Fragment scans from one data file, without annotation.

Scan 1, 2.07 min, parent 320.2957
* pic 320.2957 intensité 100.0
